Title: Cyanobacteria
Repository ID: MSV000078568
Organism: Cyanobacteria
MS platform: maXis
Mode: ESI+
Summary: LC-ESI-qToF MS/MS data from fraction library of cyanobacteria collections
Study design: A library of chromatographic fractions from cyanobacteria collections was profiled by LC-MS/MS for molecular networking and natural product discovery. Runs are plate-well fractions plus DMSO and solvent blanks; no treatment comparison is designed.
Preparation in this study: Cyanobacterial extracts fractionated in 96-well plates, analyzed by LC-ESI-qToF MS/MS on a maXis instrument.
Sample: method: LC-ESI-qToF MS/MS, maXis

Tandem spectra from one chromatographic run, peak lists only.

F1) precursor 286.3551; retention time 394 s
Mass Abund
284.330 999
284.301 767
271.079 314
151.113 301
105.067 295
220.937 295
159.084 264
174.142 258
213.093 258
173.075 251
89.945 245
135.078 239
209.115 233
235.872 226

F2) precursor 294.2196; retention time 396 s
Mass Abund
142.123 999
160.134 845
261.169 807
140.967 794
155.032 769
279.194 730
249.963 717
233.154 705
158.967 679
236.909 679
80.098 628
178.951 615
181.042 615
149.019 577

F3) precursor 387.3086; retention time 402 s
Mass Abund
385.238 999
384.228 533
385.176 404
261.910 274
254.880 259
327.928 254
243.075 249
171.097 243
225.185 243
149.025 233
344.144 233
209.033 217
291.276 212
275.085 207

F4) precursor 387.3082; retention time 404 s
Mass Abund
385.293 999
385.234 736
208.073 310
343.204 292
200.111 275
207.098 275
267.143 269
207.130 251
298.180 245
254.102 239
319.057 239
345.245 234
264.024 228
231.984 222

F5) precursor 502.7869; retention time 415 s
Mass Abund
250.853 999
261.960 771
263.959 446
248.856 443
423.790 374
421.798 368
252.850 288
222.856 242
220.862 165
264.964 165
419.801 159
500.715 139
422.808 116
224.857 110

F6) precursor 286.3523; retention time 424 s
Mass Abund
284.336 999
284.297 749
220.932 620
219.140 552
284.216 517
245.191 457
237.911 448
274.143 439
187.109 414
220.044 414
220.883 405
138.103 388
268.238 388
124.849 370

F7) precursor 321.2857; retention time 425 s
Mass Abund
319.221 999
227.983 945
151.096 892
250.957 874
172.083 856
177.139 839
239.143 839
133.105 767
135.089 749
295.186 749
165.081 731
124.151 714
120.881 696
280.172 696

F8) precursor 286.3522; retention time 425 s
Mass Abund
284.332 999
183.000 631
185.117 494
144.097 462
199.176 431
248.244 431
284.293 431
266.189 421
273.152 421
138.091 378
198.923 368
268.289 284

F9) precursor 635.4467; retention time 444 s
Mass Abund
329.173 999
330.175 223
319.224 110
217.047 51
320.228 50
321.230 42
337.239 37
331.178 34
218.051 26
329.267 20

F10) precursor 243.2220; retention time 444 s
Mass Abund
186.114 999
228.164 761
213.139 553
229.164 410
158.973 369
173.073 357
187.119 357
186.926 303
227.185 303
201.139 297
163.003 274
180.123 268
184.105 268
202.140 268

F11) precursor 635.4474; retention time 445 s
Mass Abund
329.173 999
330.176 216
319.223 161
337.232 37
320.229 34
331.177 26
217.046 20

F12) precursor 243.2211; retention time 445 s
Mass Abund
213.142 999
228.160 846
201.139 731
186.114 478
159.053 321
198.119 300
227.152 300
185.111 252
200.132 252
123.116 216
214.144 210
187.120 205
226.157 200
233.043 200

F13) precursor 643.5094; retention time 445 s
Mass Abund
337.236 999
329.174 536
235.132 421
338.239 277
330.176 131
217.046 101
236.135 90
165.092 53
319.224 44
339.244 44
331.169 27
193.120 23
294.885 20

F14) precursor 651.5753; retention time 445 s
Mass Abund
337.236 999
235.131 927
338.238 303
329.172 90
319.226 73
345.205 72
236.132 51
223.122 49
345.144 44
335.226 43
110.030 41
235.092 41
339.237 39
649.450 38

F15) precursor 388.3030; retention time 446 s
Mass Abund
329.173 999
345.200 908
219.100 599
133.089 475
176.108 450
150.093 433
371.217 433
121.099 416
204.789 408
122.100 400
357.194 400
244.132 391
194.116 375
219.121 366

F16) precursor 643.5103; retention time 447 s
Mass Abund
337.235 999
329.174 501
235.131 356
338.240 152
330.178 130
339.237 129
233.183 87
337.098 83
319.219 78
236.136 73
330.102 63
245.118 62
437.893 57
640.405 56

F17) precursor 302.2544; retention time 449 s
Mass Abund
257.190 999
163.149 705
263.203 617
283.172 588
119.086 509
285.938 470
240.232 460
171.120 451
134.105 431
215.185 431
217.198 431
285.178 421
114.877 412
187.120 412

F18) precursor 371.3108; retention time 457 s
Mass Abund
205.083 999
74.007 728
132.050 629
173.099 629
192.122 629
290.211 629
107.980 604
284.258 567
330.191 555
368.930 555
147.119 543
241.056 543
141.957 530
169.047 518

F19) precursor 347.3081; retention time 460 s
Mass Abund
345.240 999
140.962 824
257.903 796
305.115 770
193.088 729
262.931 715
317.168 715
233.091 702
263.167 702
345.673 689
177.127 661
249.215 648
304.945 648
178.079 635

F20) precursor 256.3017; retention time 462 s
Mass Abund
197.102 999
102.089 867
226.261 810
149.143 791
173.112 735
145.127 716
213.925 697

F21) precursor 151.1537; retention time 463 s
Mass Abund
135.104 999
134.095 331
136.131 121
134.938 119
120.083 104
136.108 84
59.066 82
132.082 80
149.095 80

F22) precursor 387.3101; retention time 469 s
Mass Abund
258.160 999
299.164 616
217.120 490
300.166 141
218.124 132
221.114 105
275.161 102
259.162 97
369.239 84
181.082 77
385.230 62
178.097 61
370.243 59
288.165 56

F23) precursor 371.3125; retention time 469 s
Mass Abund
369.241 999
186.890 242
209.135 232
255.209 232
334.765 227
369.181 223
288.926 204
351.229 204
186.922 189
322.212 189
217.150 185
259.166 185
358.090 180
232.975 171

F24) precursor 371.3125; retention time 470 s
Mass Abund
369.238 999
162.968 292
215.108 286
217.123 286
333.237 280
351.139 280
123.077 274
369.291 268
258.161 262
290.922 256
331.210 250
268.265 238
362.971 232
165.126 226

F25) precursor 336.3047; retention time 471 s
Mass Abund
224.130 999
195.089 309
225.132 191
150.092 137
152.110 89
136.109 78
301.296 76
334.244 71
120.039 69
135.021 69
196.094 67
311.196 67
110.061 66
149.085 66

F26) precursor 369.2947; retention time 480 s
Mass Abund
331.251 999
155.107 866
175.155 763
252.882 749
321.120 720
285.212 705
301.145 690
117.077 676
174.092 676
343.863 661
344.852 661
245.229 617
282.951 617
91.054 602

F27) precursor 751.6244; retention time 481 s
Mass Abund
387.250 999
388.254 326
259.131 245
219.103 146
369.238 132
215.139 125
178.096 106
232.142 68
189.086 59
169.062 55
317.926 55
260.137 53
337.143 51
196.069 50

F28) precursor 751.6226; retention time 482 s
Mass Abund
387.251 999
219.098 851
388.254 308
178.099 96
389.259 86
609.983 76
207.093 74
259.127 70
220.100 69
369.239 68
236.102 62
120.983 56
260.127 55
241.069 51

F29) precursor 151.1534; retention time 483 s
Mass Abund
135.105 999
134.096 216
120.094 157
137.119 149
132.005 143
149.020 140
107.074 132
133.095 132
121.095 112

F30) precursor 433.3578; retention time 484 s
Mass Abund
415.280 999
347.216 421
150.957 269
431.274 269
226.951 242
403.854 242
431.205 228
348.841 220
348.224 215
349.302 215
353.273 211
431.342 211
357.196 206
413.257 202

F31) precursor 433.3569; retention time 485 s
Mass Abund
226.952 999
347.217 655
431.283 598
163.078 491
415.282 491
410.232 459
231.175 450
277.211 393
171.118 385
219.108 385
296.135 385
179.098 377
347.185 368
158.965 360

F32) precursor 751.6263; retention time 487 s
Mass Abund
387.250 999
388.268 260
179.068 184
345.235 168
255.174 152
369.239 146
370.236 89
260.109 88
226.947 85
167.069 83
303.168 81
392.856 81
433.311 78
389.278 74

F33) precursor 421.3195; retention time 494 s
Mass Abund
419.273 999
337.142 966
381.189 611
237.120 577
121.061 555
167.013 522
309.008 500
149.025 488
153.056 488
302.253 433
335.052 433
384.186 433
286.869 422
419.755 422

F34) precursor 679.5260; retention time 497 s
Mass Abund
331.216 999
380.288 776
389.921 776
616.350 761
219.177 746
385.271 746
350.266 731
677.514 701
313.900 686
597.833 686
643.300 671
348.815 612
333.233 597
652.924 597

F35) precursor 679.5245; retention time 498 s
Mass Abund
349.270 999
350.274 664
350.408 547
386.995 357
301.122 343
200.952 335
542.858 328
158.962 321
369.286 314
406.979 314
609.330 306
676.485 306
153.056 299
351.134 299

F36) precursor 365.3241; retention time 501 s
Mass Abund
222.160 999
149.093 823
263.155 785
347.257 648
249.143 533
237.140 467
251.174 368
363.163 368
141.072 302
265.011 297
363.246 291
179.098 274
177.126 269
192.143 264

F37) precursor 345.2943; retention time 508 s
Mass Abund
155.105 999
201.146 588
279.238 571
343.217 388
254.205 325
280.244 325
261.221 320
189.184 303
205.154 280
105.067 274
255.211 268
173.119 263
220.094 263
144.970 257

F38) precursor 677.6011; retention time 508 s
Mass Abund
335.221 999
365.266 820
366.270 395
235.130 235
336.220 158
347.258 122
337.233 119
194.124 90
646.928 74
178.131 68
177.127 63
370.237 61
641.408 60
635.762 58

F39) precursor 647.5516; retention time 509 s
Mass Abund
335.220 999
336.223 276
305.176 152
365.267 115
453.294 90
226.957 81
347.334 74
137.030 71
402.963 67
353.233 62
604.321 62
311.830 61
366.276 61
223.091 59

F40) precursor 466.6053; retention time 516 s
Mass Abund
327.920 999
464.271 907
251.242 814
265.976 768
316.845 768
351.867 676
397.186 676
399.215 676
243.289 646
393.199 630
463.311 630
205.081 615
329.146 615
292.319 599

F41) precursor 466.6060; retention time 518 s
Mass Abund
463.291 999
464.772 848
242.277 632
464.262 561
381.151 438
330.873 431
275.080 424
382.185 402
463.780 402
338.064 366
283.831 345
309.173 338
447.170 323
135.120 316

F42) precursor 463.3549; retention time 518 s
Mass Abund
158.971 999
157.085 767
409.288 738
419.883 724
155.002 651
384.125 651
395.193 608
371.152 579
242.885 521
305.173 521
187.113 507
398.920 507
461.193 507

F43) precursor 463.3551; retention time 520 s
Mass Abund
218.121 999
442.205 833
443.168 816
430.096 749
193.162 732
227.942 732
226.958 716
335.030 716
394.213 716
174.102 683
388.168 649
252.176 633
460.325 616
393.218 599

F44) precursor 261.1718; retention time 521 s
Mass Abund
259.294 999
121.103 938
91.052 742
113.107 742
179.108 651
258.171 606
259.076 590
205.092 530

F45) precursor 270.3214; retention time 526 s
Mass Abund
255.180 999
190.014 741
115.994 706
225.037 655
250.901 655
158.979 620

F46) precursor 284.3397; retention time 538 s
Mass Abund
216.926 999
201.039 941
265.184 922
259.149 826
265.255 826
172.170 807
173.127 807
217.073 769
145.098 711
116.108 692
138.975 692

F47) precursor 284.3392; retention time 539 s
Mass Abund
227.164 999
247.242 962
192.877 906
204.160 851
222.234 832
115.108 814
157.047 777
153.083 740
199.162 666
129.987 574

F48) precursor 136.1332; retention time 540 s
Mass Abund
121.087 999
115.962 301
49.008 245
122.096 234
106.070 229
120.082 229
117.964 224
119.064 224
108.084 209
121.043 209
127.959 178
107.070 163

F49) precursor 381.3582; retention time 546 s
Mass Abund
266.939 999
363.334 999
293.110 940
217.119 921
326.176 882
127.111 842
109.103 783
178.993 725
158.968 705
338.359 705
363.250 705
379.295 607

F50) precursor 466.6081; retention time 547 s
Mass Abund
464.276 999
107.972 670
149.094 579
222.156 567
127.145 533
242.281 511
399.240 511
421.252 511
464.204 511
463.273 500
464.320 500
463.769 488
244.293 477
173.095 442

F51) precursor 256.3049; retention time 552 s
Mass Abund
239.154 999
109.097 687
191.893 674
195.143 637
135.116 612
238.249 587
213.012 574
192.881 562
165.974 512
158.158 487
119.026 462

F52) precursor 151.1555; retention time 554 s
Mass Abund
135.104 999
134.096 472
136.106 302
120.081 294
135.044 201
121.086 193
116.983 180
93.069 122
123.005 122
134.868 117
118.964 111
122.097 106
55.024 93
118.061 93

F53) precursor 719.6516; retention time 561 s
Mass Abund
371.255 999
389.271 399
372.257 279
226.950 137
651.260 115
373.260 111
280.171 102
392.267 100
265.961 96
311.930 96
353.949 88
412.741 88
607.797 86
260.142 84

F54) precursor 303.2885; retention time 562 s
Mass Abund
301.124 999
301.212 330
166.985 265
96.092 243
149.021 238
263.981 227
236.962 216
300.975 211
193.159 205
205.116 200
247.091 200
285.282 200
185.119 189

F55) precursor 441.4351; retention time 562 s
Mass Abund
438.226 999
237.137 797
439.338 547
158.966 500
231.097 488
200.954 476
226.953 476
372.172 476
422.994 476
298.152 464
341.199 464
359.243 464
357.145 452
364.177 452

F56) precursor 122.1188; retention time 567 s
Mass Abund
107.072 999
106.068 584
81.960 383
93.067 352
92.045 346
108.080 314
120.087 283
103.957 264
105.066 264
81.942 258

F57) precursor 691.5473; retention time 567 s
Mass Abund
242.936 999
687.944 966
579.911 881
417.889 864
486.944 864
687.471 864
305.267 846
231.091 779
279.125 779
226.950 762
271.004 745
288.916 728
420.880 728
423.816 728

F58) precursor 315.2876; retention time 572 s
Mass Abund
313.210 999
239.151 680
222.969 639
230.091 569
259.039 555
313.331 541
254.927 513
257.181 486

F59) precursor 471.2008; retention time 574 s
Mass Abund
172.115 999
469.291 429
116.053 377
288.038 345
468.530 322
468.812 267
172.138 207
268.964 178
265.961 165
332.949 144
358.061 141
468.295 141
157.048 139
468.325 139

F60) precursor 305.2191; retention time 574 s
Mass Abund
303.140 999
303.100 772
165.008 488
93.069 431
303.229 397

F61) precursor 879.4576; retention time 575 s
Mass Abund
471.103 999
473.103 577
472.105 258
474.106 186
172.114 162
475.105 79
226.952 73
173.116 66
268.022 43
229.008 36
286.027 34
217.110 32
337.857 30
158.969 30

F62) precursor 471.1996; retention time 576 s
Mass Abund
172.114 999
116.052 317
268.020 255
286.031 246
469.378 242
469.287 218
468.543 162
402.271 149
209.186 118
334.933 113
164.947 111
336.931 111
132.983 109
270.984 107

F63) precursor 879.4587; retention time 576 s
Mass Abund
471.105 999
473.104 427
472.104 192
474.106 124
172.116 98
116.058 75
475.097 64
173.117 62
288.028 62
286.038 56
226.948 50
317.843 48
713.231 45
466.558 43

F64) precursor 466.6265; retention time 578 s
Mass Abund
464.306 999
463.303 676
123.113 295
189.123 295
463.773 295
339.315 273
463.358 267
128.140 256
400.820 256
449.964 256
226.947 250
265.962 244
398.894 238
326.961 233

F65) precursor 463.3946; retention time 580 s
Mass Abund
397.021 999
226.955 969
242.287 925
459.217 925
351.181 894
393.177 894
158.972 880
155.104 805
461.261 730
214.113 686
265.957 671
116.971 641
460.305 641
460.352 641

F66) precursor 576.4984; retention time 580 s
Mass Abund
573.442 999
376.889 874
574.419 843
435.297 780
183.208 749
574.899 749
133.086 734
184.890 702
346.779 671
232.124 656
565.373 656
179.068 640
254.140 640
380.276 640

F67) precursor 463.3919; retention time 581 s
Mass Abund
239.149 999
184.898 799
445.263 799
385.232 613
141.058 573
406.173 573
396.008 533
460.238 533
190.998 519
172.071 506
282.192 506
383.325 506
461.276 506
255.236 493

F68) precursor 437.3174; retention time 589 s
Mass Abund
435.253 999
148.985 955
184.890 955
435.746 764
301.207 676
158.964 646
395.351 632
399.241 617
435.443 617
162.906 573
233.897 573
304.149 573
402.763 558
296.114 544

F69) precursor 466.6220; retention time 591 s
Mass Abund
315.161 999
425.235 910
329.239 881
265.966 823
370.405 808
311.305 778
226.964 735
401.232 705
463.771 690
464.789 690
430.318 661
155.111 646
361.169 646
463.280 646

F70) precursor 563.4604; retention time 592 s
Mass Abund
561.400 999
226.950 856
197.082 755
430.916 616
179.066 489
451.233 367
560.396 367
207.188 276
498.907 276
288.920 271
392.219 271
411.280 266
448.276 260
198.082 255

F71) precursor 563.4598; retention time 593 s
Mass Abund
560.399 999
179.068 397
561.308 360
197.081 341
226.951 341
180.075 333
227.960 306
561.399 231
135.039 204
429.183 204
486.821 201
529.801 201
151.082 193
263.161 182

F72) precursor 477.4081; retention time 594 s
Mass Abund
153.053 999
475.304 758
475.104 720
254.159 624
365.187 596
210.120 576
459.302 576
131.071 538
459.381 500
339.108 480
135.006 461
360.889 432
365.261 432
158.969 422

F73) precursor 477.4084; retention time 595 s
Mass Abund
365.189 999
459.264 924
177.113 805
135.002 746
316.831 746
419.299 731
154.053 716
171.062 716
389.297 716
163.153 701
356.803 686
413.213 686
475.365 671
441.255 656

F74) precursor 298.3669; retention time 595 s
Mass Abund
53.956 999
152.887 813
135.827 714
257.115 642
88.905 628
158.966 628
157.093 599
257.252 599
184.884 585
232.973 585
241.178 585
296.152 585
243.029 556
188.989 528

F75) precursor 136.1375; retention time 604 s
Mass Abund
121.087 999
106.065 307
122.090 286
93.063 221
115.975 207
133.966 193
120.081 161
108.072 154

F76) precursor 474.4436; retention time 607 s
Mass Abund
305.133 999
361.194 492
362.194 328
306.141 317
249.071 281
472.100 237
172.112 208
174.112 182
445.028 179
200.956 175
471.266 175
171.069 171
359.933 171
471.753 171

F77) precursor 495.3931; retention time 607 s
Mass Abund
226.952 999
492.548 364
493.302 328
294.957 302
275.305 271
342.089 234
369.271 234
268.957 229
491.794 229
493.205 229
257.270 224
172.115 219
335.121 219
453.962 213

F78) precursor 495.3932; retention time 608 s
Mass Abund
226.951 999
492.554 335
362.909 301
157.092 296
395.219 296
284.838 287
108.078 249
492.345 244
493.600 234
348.912 215
158.963 210
493.772 205
417.226 201
493.244 201

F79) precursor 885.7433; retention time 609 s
Mass Abund
495.300 999
413.267 231
496.302 200
494.569 153
414.270 108
495.566 61
226.954 58
497.304 44
301.143 39
417.344 33
362.927 28
513.300 27
430.917 26
475.101 26

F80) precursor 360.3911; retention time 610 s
Mass Abund
226.951 999
158.961 479
149.021 432
358.232 350
320.014 257
293.159 239
251.138 234
358.149 228
305.152 204
319.214 204

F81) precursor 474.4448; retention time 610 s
Mass Abund
472.339 999
172.115 521
212.108 329
290.091 316
361.194 316
413.261 291
200.976 285
272.995 285
441.268 279
365.187 273
132.986 267
388.856 267
113.062 254
151.129 254

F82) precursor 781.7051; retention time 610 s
Mass Abund
413.265 999
391.281 766
414.270 298
392.286 252
301.144 113
441.297 75
393.292 49
415.272 44
226.951 42
189.019 38
451.363 34
302.140 33
430.916 33
777.587 27

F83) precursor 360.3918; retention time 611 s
Mass Abund
158.962 999
226.949 926
90.977 286
173.079 275
227.958 269
358.360 241
218.111 224
184.886 196

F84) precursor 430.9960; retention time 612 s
Mass Abund
391.282 999
226.952 347
392.284 250
109.102 148
158.964 111
429.224 74
429.298 69
344.197 67
393.367 64
312.298 55
320.873 55
221.142 53
228.966 53
428.371 52

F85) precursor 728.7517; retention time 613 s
Mass Abund
391.281 999
392.284 290
360.320 73
226.951 55
393.287 54
158.961 45
685.453 41
583.150 40
343.203 38
695.413 36
404.922 34
455.303 33
314.204 32
280.156 31

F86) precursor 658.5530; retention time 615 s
Mass Abund
292.155 999
246.152 780
486.286 780
546.301 689
599.411 670
228.140 631
201.126 619
247.161 612
301.147 586
158.959 567
274.148 561
256.133 490
538.394 483
374.154 464

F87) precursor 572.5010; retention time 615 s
Mass Abund
202.120 999
570.321 953
220.133 732
400.244 557
266.140 541
569.321 519
174.130 496
193.120 435
460.263 427
367.088 412
288.126 404
570.432 396
198.993 389
371.168 381

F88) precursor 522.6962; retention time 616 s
Mass Abund
184.888 999
252.874 742
133.083 728
440.067 714
290.942 671
520.962 671
356.366 656
320.863 642
271.324 628
304.985 628
354.071 599
488.841 599
387.242 585
408.103 585

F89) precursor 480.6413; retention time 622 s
Mass Abund
222.112 999
256.291 941
334.258 662
371.170 604
441.302 592
478.314 581
411.160 558
478.431 558
122.099 534
243.289 523
291.214 523
388.856 523
464.387 523
342.751 511

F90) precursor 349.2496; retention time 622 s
Mass Abund
347.189 999
331.336 854
307.273 773
123.119 709
311.100 709
258.869 693
91.051 628
307.004 580
289.129 564
304.273 564
347.263 564

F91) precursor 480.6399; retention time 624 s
Mass Abund
441.293 999
247.215 722
446.830 710
270.316 577
411.729 555
173.150 522
478.261 488
479.115 488
258.276 477
264.094 466
376.811 466
413.297 466
256.305 455
478.792 400
